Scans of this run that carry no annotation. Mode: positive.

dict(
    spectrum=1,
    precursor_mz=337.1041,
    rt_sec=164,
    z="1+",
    x=[93.071, 149.073, 293.175, 296.155, 315.894, 320.159, 321.137],
    ab=[94, 1000, 107, 409, 137, 109, 118]
)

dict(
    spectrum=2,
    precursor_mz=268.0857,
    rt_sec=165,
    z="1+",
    x=[81.071, 105.035, 171.033, 189.047, 227.059, 228.066, 245.046, 245.070, 246.073, 251.039, 263.080, 264.084],
    ab=[48, 44, 70, 46, 469, 45, 57, 1000, 117, 67, 585, 65]
)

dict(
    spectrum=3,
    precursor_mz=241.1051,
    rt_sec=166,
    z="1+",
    x=[95.051, 105.034, 127.038, 168.057, 186.068, 194.944, 217.959, 218.963, 241.104],
    ab=[41, 632, 35, 473, 108, 102, 91, 32, 1000]
)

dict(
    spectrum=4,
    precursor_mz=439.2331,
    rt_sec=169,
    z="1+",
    x=[75.027, 91.926, 140.070, 141.073, 144.890, 184.076, 203.053, 211.941, 259.171, 283.173, 354.047, 371.689, 439.230],
    ab=[17, 30, 397, 25, 21, 29, 162, 22, 41, 26, 19, 21, 1000]
)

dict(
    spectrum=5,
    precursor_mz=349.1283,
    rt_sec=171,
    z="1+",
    x=[90.978, 109.066, 120.082, 129.103, 135.082, 161.098, 173.068, 183.119, 194.120, 267.177, 285.189, 303.197, 313.182, 331.157, 331.196, 332.196, 333.210, 349.127],
    ab=[70, 14, 55, 15, 14, 13, 156, 14, 21, 18, 48, 32, 16, 24, 71, 14, 21, 1000]
)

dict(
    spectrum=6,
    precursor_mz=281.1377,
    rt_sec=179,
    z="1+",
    x=[89.061, 93.071, 95.087, 99.045, 105.035, 107.087, 119.086, 121.102, 131.087, 145.103, 147.118, 173.134, 176.972, 192.967, 217.124, 219.141, 263.131, 281.141],
    ab=[100, 72, 156, 68, 92, 98, 72, 81, 68, 72, 77, 72, 69, 101, 96, 101, 172, 1000]
)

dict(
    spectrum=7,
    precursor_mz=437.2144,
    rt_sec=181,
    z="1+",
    x=[86.098, 89.061, 140.069, 199.181, 203.052, 204.058, 257.156, 288.026, 301.928, 437.213],
    ab=[22, 23, 43, 23, 292, 22, 30, 22, 22, 1000]
)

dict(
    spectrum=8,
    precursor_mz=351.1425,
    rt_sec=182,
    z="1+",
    x=[90.978, 185.042, 186.048, 189.089, 230.140, 351.141],
    ab=[29, 316, 24, 89, 86, 1000]
)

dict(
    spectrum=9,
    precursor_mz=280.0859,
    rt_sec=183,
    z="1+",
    x=[84.961, 135.082, 149.023, 228.916, 239.059, 256.913, 257.045, 257.069, 258.073, 263.042, 275.080, 276.088],
    ab=[46, 69, 164, 40, 219, 47, 61, 1000, 137, 45, 469, 58]
)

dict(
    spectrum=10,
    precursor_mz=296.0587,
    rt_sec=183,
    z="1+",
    x=[84.961, 95.087, 107.087, 133.066, 161.061, 176.940, 204.935, 219.013, 227.039, 232.928, 237.021, 250.943, 255.031, 256.038, 257.074, 273.042, 274.044, 275.083],
    ab=[97, 45, 46, 42, 46, 75, 85, 95, 93, 341, 193, 244, 409, 46, 124, 1000, 147, 70]
)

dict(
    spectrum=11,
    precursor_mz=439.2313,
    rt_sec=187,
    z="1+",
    x=[130.161, 140.070, 149.807, 203.056, 245.062, 249.104, 259.171, 277.183, 287.173, 311.086, 322.812, 439.230],
    ab=[163, 60, 15, 125, 12, 15, 77, 17, 14, 24, 14, 1000]
)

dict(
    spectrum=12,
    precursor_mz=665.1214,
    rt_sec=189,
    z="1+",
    x=[140.070, 333.069, 340.122, 355.044, 356.051, 438.166, 463.303, 538.517],
    ab=[47, 151, 42, 1000, 190, 47, 43, 46]
)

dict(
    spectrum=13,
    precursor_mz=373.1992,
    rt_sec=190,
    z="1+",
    x=[86.098, 90.978, 109.066, 132.030, 137.060, 146.119, 147.121, 199.182, 227.179, 270.188, 280.760, 333.062, 334.072, 357.171, 357.210, 373.199],
    ab=[258, 27, 30, 37, 212, 46, 28, 79, 32, 27, 26, 636, 100, 29, 93, 1000]
)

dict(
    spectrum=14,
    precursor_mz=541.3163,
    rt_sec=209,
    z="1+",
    x=[128.096, 140.068, 170.805, 201.172, 263.973, 535.586, 541.315],
    ab=[25, 246, 24, 28, 27, 33, 1000]
)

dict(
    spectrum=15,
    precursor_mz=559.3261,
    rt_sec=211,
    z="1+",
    x=[140.070, 541.314, 542.317, 559.329],
    ab=[168, 1000, 331, 200]
)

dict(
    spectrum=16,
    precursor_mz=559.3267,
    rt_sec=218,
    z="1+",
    x=[140.070, 523.308, 541.314, 542.317, 543.326, 559.331],
    ab=[127, 47, 1000, 417, 47, 234]
)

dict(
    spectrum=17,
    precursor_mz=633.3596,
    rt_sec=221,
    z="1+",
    x=[85.066, 135.068, 140.070, 149.079, 259.276, 341.660, 571.332, 589.343, 590.344, 591.357, 615.359, 627.240, 633.358],
    ab=[17, 13, 55, 13, 14, 16, 27, 93, 20, 18, 69, 16, 1000]
)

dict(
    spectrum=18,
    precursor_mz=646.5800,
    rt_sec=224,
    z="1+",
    x=[140.070, 200.240, 207.828, 296.139, 603.360],
    ab=[922, 993, 276, 286, 1000]
)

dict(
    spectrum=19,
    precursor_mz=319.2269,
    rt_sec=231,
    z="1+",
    x=[95.087, 107.086, 109.101, 121.101, 123.118, 133.103, 147.117, 151.112, 173.133, 193.125, 199.148, 203.180, 255.210, 273.191, 273.221, 274.224, 277.180, 301.216],
    ab=[172, 136, 247, 126, 160, 148, 174, 117, 106, 122, 174, 296, 437, 144, 1000, 314, 103, 390]
)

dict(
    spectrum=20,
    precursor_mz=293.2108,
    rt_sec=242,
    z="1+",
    x=[81.070, 93.071, 95.050, 95.086, 99.082, 105.072, 107.086, 109.103, 119.087, 121.101, 133.101, 147.117, 149.098, 151.112, 163.114, 275.200, 277.221, 293.215],
    ab=[341, 235, 375, 298, 182, 179, 372, 229, 202, 197, 224, 190, 165, 397, 178, 534, 294, 1000]
)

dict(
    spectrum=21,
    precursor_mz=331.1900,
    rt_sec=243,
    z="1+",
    x=[107.086, 109.102, 149.060, 149.096, 171.081, 203.107, 204.110, 227.143, 251.180, 267.175, 269.189, 271.205, 285.185, 287.200, 313.179, 315.195, 316.056, 331.188],
    ab=[56, 52, 177, 52, 50, 538, 94, 62, 51, 105, 111, 53, 123, 147, 104, 150, 68, 1000]
)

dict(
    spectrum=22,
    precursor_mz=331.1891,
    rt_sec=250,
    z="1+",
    x=[95.087, 107.086, 133.101, 147.081, 149.060, 187.112, 225.131, 251.179, 267.174, 268.178, 269.189, 285.184, 287.200, 296.182, 297.183, 313.179, 314.189, 315.195],
    ab=[283, 282, 359, 340, 915, 593, 297, 404, 1000, 308, 543, 719, 691, 343, 297, 787, 306, 497]
)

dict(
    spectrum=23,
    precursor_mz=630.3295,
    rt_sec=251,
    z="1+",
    x=[86.098, 140.070, 153.020, 158.821, 189.113, 263.157, 266.294, 272.846, 332.758, 503.183, 513.291, 531.303, 561.314, 577.320, 589.305, 590.307, 607.315, 608.321],
    ab=[41, 214, 67, 44, 50, 44, 41, 50, 51, 49, 57, 64, 93, 64, 825, 363, 1000, 384]
)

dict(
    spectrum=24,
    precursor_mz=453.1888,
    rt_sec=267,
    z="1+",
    x=[81.071, 93.071, 95.087, 107.087, 119.087, 121.103, 133.103, 140.068, 184.075, 189.018, 195.066, 281.100, 301.141, 319.121, 367.144, 413.266, 414.277, 453.188],
    ab=[9, 10, 25, 16, 16, 9, 10, 33, 10, 9, 25, 47, 31, 25, 22, 153, 17, 1000]
)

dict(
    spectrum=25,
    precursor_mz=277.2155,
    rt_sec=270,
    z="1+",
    x=[79.055, 81.070, 93.070, 95.086, 105.071, 107.086, 109.102, 119.086, 121.101, 123.117, 133.101, 135.117, 147.117, 149.023, 149.135, 207.141, 217.195, 259.205],
    ab=[338, 1000, 791, 920, 334, 575, 521, 421, 680, 349, 526, 478, 470, 460, 423, 291, 467, 411]
)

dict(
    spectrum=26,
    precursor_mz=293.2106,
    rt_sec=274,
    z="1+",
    x=[81.070, 93.071, 95.086, 105.070, 107.050, 107.087, 109.101, 119.086, 121.101, 133.101, 135.117, 147.117, 149.096, 151.112, 163.112, 177.128, 275.201, 277.221],
    ab=[468, 437, 520, 258, 261, 455, 348, 304, 345, 327, 310, 336, 277, 420, 286, 298, 1000, 371]
)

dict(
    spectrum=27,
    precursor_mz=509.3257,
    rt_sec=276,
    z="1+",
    x=[81.071, 95.087, 109.103, 111.082, 133.102, 135.119, 140.070, 149.060, 159.120, 184.076, 187.149, 329.071, 330.073, 332.411, 340.216, 401.895, 467.360, 509.325],
    ab=[14, 11, 15, 9, 11, 9, 10, 8, 10, 16, 10, 16, 15, 9, 9, 9, 12, 1000]
)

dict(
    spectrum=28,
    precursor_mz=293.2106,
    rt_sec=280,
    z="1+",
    x=[79.056, 81.071, 93.070, 95.086, 99.081, 107.087, 109.102, 119.087, 121.103, 125.096, 133.103, 135.117, 137.096, 151.112, 161.133, 163.112, 275.201, 277.216],
    ab=[300, 581, 519, 725, 745, 386, 481, 382, 385, 300, 353, 396, 309, 1000, 335, 482, 467, 909]
)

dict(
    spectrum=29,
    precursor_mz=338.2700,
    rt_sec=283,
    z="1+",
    x=[136.062, 338.267],
    ab=[667, 1000]
)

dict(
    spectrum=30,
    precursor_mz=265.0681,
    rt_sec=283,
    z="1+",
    x=[136.076, 248.065, 249.069, 265.068],
    ab=[48, 1000, 203, 305]
)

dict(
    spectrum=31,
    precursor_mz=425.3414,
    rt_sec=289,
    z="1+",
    x=[95.086, 107.086, 109.101, 119.086, 121.101, 133.101, 135.117, 145.103, 147.117, 159.117, 175.148, 187.148, 189.164, 201.164, 203.179, 205.159, 223.169, 425.338],
    ab=[486, 457, 329, 417, 409, 310, 289, 307, 604, 321, 327, 603, 369, 1000, 608, 650, 313, 540]
)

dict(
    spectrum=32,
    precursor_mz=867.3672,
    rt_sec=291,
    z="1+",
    x=[437.194, 438.195, 453.167, 454.170, 455.167],
    ab=[191, 47, 1000, 296, 65]
)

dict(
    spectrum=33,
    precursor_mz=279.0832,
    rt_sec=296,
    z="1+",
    x=[262.081, 263.084, 279.083],
    ab=[1000, 250, 309]
)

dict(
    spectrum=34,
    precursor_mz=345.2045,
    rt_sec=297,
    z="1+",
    x=[81.071, 83.087, 93.072, 95.087, 107.087, 109.103, 119.087, 121.103, 131.088, 149.099, 203.110, 243.142, 283.170, 285.185, 301.181, 329.181, 330.077, 330.115],
    ab=[303, 196, 246, 537, 227, 261, 173, 277, 196, 198, 1000, 182, 282, 250, 366, 338, 222, 249]
)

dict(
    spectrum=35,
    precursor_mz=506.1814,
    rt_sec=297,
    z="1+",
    x=[105.034, 191.085, 203.085, 219.080, 220.084, 231.080, 247.075, 248.079, 249.091, 261.091, 275.070, 307.096, 308.099, 333.091, 362.093, 363.097, 421.107, 422.110],
    ab=[225, 371, 556, 1000, 215, 136, 905, 188, 304, 364, 195, 692, 178, 107, 387, 137, 558, 196]
)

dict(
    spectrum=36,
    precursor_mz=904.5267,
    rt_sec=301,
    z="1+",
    x=[95.051, 100.113, 113.060, 131.072, 297.157, 298.166, 343.170, 356.201, 451.278, 485.259, 501.255, 571.324, 572.326, 602.369, 784.453, 845.509, 846.511, 904.529],
    ab=[22, 18, 34, 23, 95, 25, 29, 22, 17, 20, 17, 144, 49, 41, 19, 29, 25, 1000]
)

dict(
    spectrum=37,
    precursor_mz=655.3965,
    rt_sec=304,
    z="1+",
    x=[81.071, 93.071, 95.086, 107.087, 109.103, 121.103, 133.103, 140.070, 147.119, 159.119, 257.086, 270.316, 271.318, 321.182, 322.185, 339.193, 339.256, 340.196],
    ab=[69, 60, 140, 61, 58, 78, 58, 67, 61, 55, 64, 136, 127, 1000, 239, 792, 58, 177]
)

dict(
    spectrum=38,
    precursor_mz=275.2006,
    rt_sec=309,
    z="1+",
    x=[81.070, 93.070, 95.086, 105.070, 107.086, 109.103, 111.081, 119.086, 121.101, 123.081, 133.101, 135.117, 147.080, 147.117, 229.159, 231.120, 231.174, 257.194],
    ab=[601, 864, 664, 493, 557, 417, 326, 508, 1000, 389, 619, 552, 443, 466, 387, 484, 545, 411]
)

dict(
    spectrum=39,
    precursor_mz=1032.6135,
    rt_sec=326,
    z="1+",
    x=[100.113, 150.089, 297.157, 298.161, 343.162, 356.193, 451.269, 456.283, 543.335, 571.325, 572.328, 613.337, 630.362, 730.448, 845.492, 846.498, 912.518, 1032.614],
    ab=[28, 26, 150, 29, 33, 64, 33, 44, 21, 218, 94, 26, 23, 34, 58, 39, 25, 1000]
)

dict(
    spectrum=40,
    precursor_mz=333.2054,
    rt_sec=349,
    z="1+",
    x=[81.071, 93.070, 95.087, 107.086, 109.102, 121.101, 133.101, 145.103, 147.117, 159.117, 173.135, 251.179, 269.190, 271.206, 287.200, 288.204, 315.195, 317.211],
    ab=[278, 253, 464, 289, 424, 276, 290, 256, 225, 268, 235, 257, 985, 365, 1000, 261, 691, 222]
)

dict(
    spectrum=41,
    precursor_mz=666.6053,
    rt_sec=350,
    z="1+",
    x=[153.003, 155.019, 171.014, 172.016, 253.195, 299.200, 317.211, 391.305, 392.307, 643.587, 644.589],
    ab=[111, 208, 1000, 107, 101, 97, 63, 154, 48, 110, 61]
)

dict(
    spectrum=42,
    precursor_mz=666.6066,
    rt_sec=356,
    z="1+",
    x=[153.003, 155.019, 171.014, 172.016, 391.305, 392.307, 643.587, 644.590],
    ab=[113, 218, 1000, 107, 188, 60, 131, 84]
)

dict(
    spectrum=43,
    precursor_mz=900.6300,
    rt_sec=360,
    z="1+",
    x=[91.058, 147.120, 197.015, 213.007, 214.986, 229.001, 247.012, 254.964, 255.003, 267.089, 281.105, 283.089, 325.083, 409.169, 433.298, 434.300, 509.295, 579.374],
    ab=[85, 212, 92, 180, 188, 498, 148, 146, 96, 131, 104, 95, 112, 109, 1000, 394, 125, 142]
)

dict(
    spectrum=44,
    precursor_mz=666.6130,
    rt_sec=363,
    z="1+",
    x=[153.003, 155.019, 171.014, 172.016, 391.306, 392.308, 643.587, 644.589],
    ab=[121, 220, 1000, 104, 165, 64, 127, 81]
)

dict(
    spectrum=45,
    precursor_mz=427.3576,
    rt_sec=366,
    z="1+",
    x=[81.070, 83.086, 95.086, 97.065, 97.102, 107.086, 109.065, 109.101, 121.065, 123.117, 133.101, 135.119, 147.080, 149.132, 173.098, 175.112, 191.107, 409.346],
    ab=[997, 815, 1000, 381, 446, 496, 363, 802, 434, 429, 398, 389, 476, 398, 717, 384, 669, 888]
)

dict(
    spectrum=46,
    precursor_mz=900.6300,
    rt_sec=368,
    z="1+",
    x=[91.059, 147.120, 197.015, 213.006, 214.986, 229.001, 230.001, 232.997, 247.013, 254.967, 255.000, 267.094, 281.106, 283.084, 325.077, 433.298, 434.300, 579.378],
    ab=[117, 210, 94, 148, 175, 548, 100, 97, 127, 160, 107, 102, 141, 108, 154, 1000, 397, 136]
)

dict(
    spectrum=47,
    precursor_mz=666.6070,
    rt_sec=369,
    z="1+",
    x=[153.003, 155.019, 171.014, 172.016, 391.305, 392.307, 643.587, 644.590],
    ab=[116, 216, 1000, 102, 190, 62, 132, 80]
)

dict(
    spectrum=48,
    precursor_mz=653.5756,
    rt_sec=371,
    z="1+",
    x=[81.071, 95.086, 97.103, 107.087, 123.119, 153.005, 155.019, 167.021, 169.035, 171.014, 172.017, 185.030, 186.033, 253.199, 317.216, 447.355, 581.255, 653.572],
    ab=[37, 70, 33, 30, 34, 42, 61, 136, 170, 298, 30, 596, 76, 51, 34, 33, 35, 1000]
)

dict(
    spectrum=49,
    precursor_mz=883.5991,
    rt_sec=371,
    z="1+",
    x=[91.059, 147.120, 213.007, 214.989, 229.005, 247.012, 254.963, 255.003, 256.983, 267.094, 281.110, 297.106, 325.076, 409.180, 433.298, 434.301, 509.307, 579.376],
    ab=[142, 270, 183, 219, 592, 207, 269, 128, 130, 147, 146, 127, 182, 113, 1000, 361, 120, 185]
)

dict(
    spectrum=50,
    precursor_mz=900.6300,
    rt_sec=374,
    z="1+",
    x=[91.058, 147.120, 213.007, 214.986, 229.001, 240.983, 247.012, 254.967, 255.003, 267.094, 281.106, 325.083, 409.170, 433.298, 434.299, 509.296, 577.396, 579.376],
    ab=[81, 189, 108, 119, 437, 81, 120, 109, 84, 115, 81, 111, 113, 1000, 318, 84, 82, 133]
)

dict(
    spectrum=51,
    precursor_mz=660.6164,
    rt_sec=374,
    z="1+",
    x=[95.087, 109.103, 153.005, 155.019, 171.014, 172.017, 391.305, 392.308, 643.586, 644.590, 645.587],
    ab=[42, 45, 160, 177, 1000, 121, 206, 61, 354, 236, 59]
)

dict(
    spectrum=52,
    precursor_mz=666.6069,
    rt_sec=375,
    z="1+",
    x=[153.003, 155.019, 171.014, 172.016, 391.306, 392.308, 643.587, 644.590],
    ab=[116, 220, 1000, 100, 181, 58, 134, 78]
)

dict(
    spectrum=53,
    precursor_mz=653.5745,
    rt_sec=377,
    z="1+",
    x=[81.071, 95.087, 109.103, 119.087, 153.005, 155.021, 167.021, 169.035, 171.014, 172.016, 185.030, 186.033, 653.572],
    ab=[34, 37, 31, 30, 47, 82, 121, 180, 384, 39, 642, 85, 1000]
)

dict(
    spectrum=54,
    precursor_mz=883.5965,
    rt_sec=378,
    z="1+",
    x=[91.058, 147.120, 213.006, 214.986, 229.001, 230.005, 240.987, 247.016, 254.963, 255.002, 267.094, 281.111, 283.089, 297.105, 325.083, 409.170, 433.298, 434.301],
    ab=[185, 345, 258, 260, 701, 121, 170, 192, 283, 128, 119, 192, 121, 121, 176, 137, 1000, 445]
)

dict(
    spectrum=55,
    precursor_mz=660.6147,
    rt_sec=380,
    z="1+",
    x=[153.003, 155.019, 171.014, 172.017, 391.306, 392.306, 643.587, 644.590, 645.591],
    ab=[157, 206, 1000, 117, 211, 74, 374, 266, 61]
)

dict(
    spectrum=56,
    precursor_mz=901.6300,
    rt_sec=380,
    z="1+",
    x=[91.058, 147.122, 197.014, 213.007, 214.989, 229.001, 230.005, 247.012, 254.966, 267.090, 281.106, 325.077, 409.171, 433.298, 434.300, 435.298, 579.389, 580.375],
    ab=[121, 215, 93, 164, 188, 587, 145, 144, 155, 123, 144, 135, 130, 1000, 667, 245, 167, 108]
)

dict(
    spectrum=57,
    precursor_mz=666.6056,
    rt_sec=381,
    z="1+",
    x=[153.003, 155.019, 171.014, 172.017, 391.305, 392.307, 643.587, 644.590],
    ab=[111, 218, 1000, 101, 150, 51, 105, 72]
)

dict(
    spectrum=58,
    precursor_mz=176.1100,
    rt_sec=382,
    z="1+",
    x=[82.053, 88.023, 93.046, 94.053, 95.061, 108.069, 122.073, 134.071, 135.033, 135.079, 136.088, 137.084, 153.092, 161.084],
    ab=[248, 117, 63, 124, 156, 68, 50, 424, 52, 1000, 126, 66, 47, 57]
)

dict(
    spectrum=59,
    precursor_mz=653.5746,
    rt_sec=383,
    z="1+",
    x=[81.071, 151.026, 153.006, 155.019, 167.019, 169.037, 171.016, 172.017, 185.030, 186.033, 653.572],
    ab=[26, 26, 51, 81, 109, 164, 326, 38, 637, 86, 1000]
)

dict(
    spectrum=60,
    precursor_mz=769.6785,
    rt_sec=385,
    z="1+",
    x=[197.011, 198.991, 213.006, 214.011, 214.986, 215.989, 228.980, 229.001, 230.001, 230.984, 232.996, 247.012, 248.017, 248.995, 267.095, 281.111, 447.354, 769.674],
    ab=[186, 103, 307, 57, 438, 60, 59, 1000, 171, 68, 262, 308, 47, 100, 54, 44, 46, 641]
)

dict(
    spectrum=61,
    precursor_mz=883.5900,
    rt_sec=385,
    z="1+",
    x=[91.058, 147.120, 213.010, 214.985, 229.001, 233.000, 240.987, 247.012, 254.962, 254.999, 267.094, 268.982, 281.110, 325.076, 409.179, 433.298, 434.300, 579.381],
    ab=[167, 253, 224, 241, 622, 107, 165, 163, 300, 157, 119, 107, 137, 183, 142, 1000, 366, 155]
)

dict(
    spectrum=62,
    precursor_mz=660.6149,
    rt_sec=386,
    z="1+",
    x=[153.005, 155.019, 171.014, 172.016, 391.305, 392.307, 643.587, 644.591],
    ab=[137, 188, 1000, 120, 167, 65, 248, 180]
)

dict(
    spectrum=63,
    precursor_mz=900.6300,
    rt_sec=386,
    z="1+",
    x=[147.120, 213.006, 214.986, 229.001, 230.005, 232.996, 240.984, 247.012, 254.963, 255.003, 267.090, 281.105, 283.090, 325.077, 409.172, 433.298, 434.300, 579.375],
    ab=[193, 171, 216, 556, 100, 101, 112, 193, 161, 109, 157, 140, 102, 139, 107, 1000, 402, 116]
)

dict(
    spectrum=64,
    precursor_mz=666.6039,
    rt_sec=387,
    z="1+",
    x=[153.003, 155.019, 171.014, 172.016, 391.305, 392.308, 643.588, 644.589],
    ab=[119, 215, 1000, 107, 155, 57, 120, 71]
)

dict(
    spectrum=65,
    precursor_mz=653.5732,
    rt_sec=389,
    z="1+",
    x=[81.071, 153.006, 155.021, 167.021, 169.035, 171.014, 172.016, 185.030, 186.033, 411.362, 419.307, 653.572],
    ab=[46, 61, 81, 114, 177, 353, 34, 673, 63, 176, 30, 1000]
)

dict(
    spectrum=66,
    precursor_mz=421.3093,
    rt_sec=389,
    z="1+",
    x=[95.087, 309.185, 310.193, 365.247, 366.251, 421.309],
    ab=[14, 60, 13, 179, 57, 1000]
)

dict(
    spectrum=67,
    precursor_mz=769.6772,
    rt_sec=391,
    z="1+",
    x=[197.014, 198.991, 213.006, 214.010, 214.986, 215.989, 228.980, 229.001, 230.002, 230.984, 231.021, 232.996, 247.012, 248.995, 769.674],
    ab=[160, 130, 279, 47, 411, 60, 56, 1000, 177, 76, 45, 213, 308, 62, 480]
)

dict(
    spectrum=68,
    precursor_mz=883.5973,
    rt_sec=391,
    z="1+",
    x=[91.059, 147.120, 197.015, 213.006, 214.986, 229.001, 240.988, 247.016, 254.963, 254.999, 267.090, 281.106, 325.083, 339.099, 409.170, 433.298, 434.300, 579.375],
    ab=[133, 250, 116, 256, 224, 695, 110, 166, 273, 144, 153, 164, 144, 119, 140, 1000, 350, 116]
)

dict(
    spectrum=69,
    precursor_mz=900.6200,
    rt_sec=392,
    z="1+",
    x=[91.058, 147.120, 213.007, 214.989, 229.001, 240.983, 247.016, 254.964, 254.998, 267.090, 281.110, 297.105, 325.077, 409.171, 433.298, 434.300, 509.297, 579.373],
    ab=[96, 175, 163, 196, 519, 83, 117, 151, 90, 143, 135, 92, 161, 90, 1000, 329, 82, 121]
)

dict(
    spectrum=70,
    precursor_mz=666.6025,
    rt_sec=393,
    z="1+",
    x=[153.003, 155.019, 171.014, 172.016, 391.305, 392.308, 643.587, 644.591],
    ab=[111, 216, 1000, 105, 180, 69, 137, 86]
)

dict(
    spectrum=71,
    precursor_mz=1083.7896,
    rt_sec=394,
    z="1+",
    x=[263.202, 313.146, 313.180, 314.183, 553.389, 554.392, 555.392],
    ab=[44, 46, 952, 116, 1000, 349, 44]
)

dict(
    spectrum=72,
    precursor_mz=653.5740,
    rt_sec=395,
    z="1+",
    x=[145.063, 153.004, 155.019, 167.021, 169.035, 171.014, 185.030, 186.030, 187.030, 653.572],
    ab=[37, 69, 78, 113, 175, 399, 676, 74, 32, 1000]
)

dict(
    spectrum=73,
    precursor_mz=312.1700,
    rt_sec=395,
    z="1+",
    x=[89.060, 91.056, 133.086, 138.055, 177.114, 239.126, 239.149, 240.156, 267.143, 268.300],
    ab=[688, 74, 625, 216, 105, 64, 1000, 141, 184, 126]
)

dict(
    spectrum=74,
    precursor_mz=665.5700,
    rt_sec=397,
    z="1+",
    x=[153.003, 155.019, 171.014, 172.014, 391.306, 643.587, 644.589, 665.570],
    ab=[117, 200, 1000, 44, 196, 166, 48, 174]
)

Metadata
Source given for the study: Homo sapiens
MS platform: Q Exactive
Study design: Soil collected beneath the left hip of two human corpses in a forensic decomposition study was sampled at multiple time points after placement. The design follows soil metabolite changes over days of decomposition, including before and after rupture.
Preparation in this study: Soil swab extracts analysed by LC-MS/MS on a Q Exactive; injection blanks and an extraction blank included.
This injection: material: soil beneath corpse left hip; time: 2 days since placement; health: pre rupture; treatment: corpse decomposition; setting: pine forest
Study: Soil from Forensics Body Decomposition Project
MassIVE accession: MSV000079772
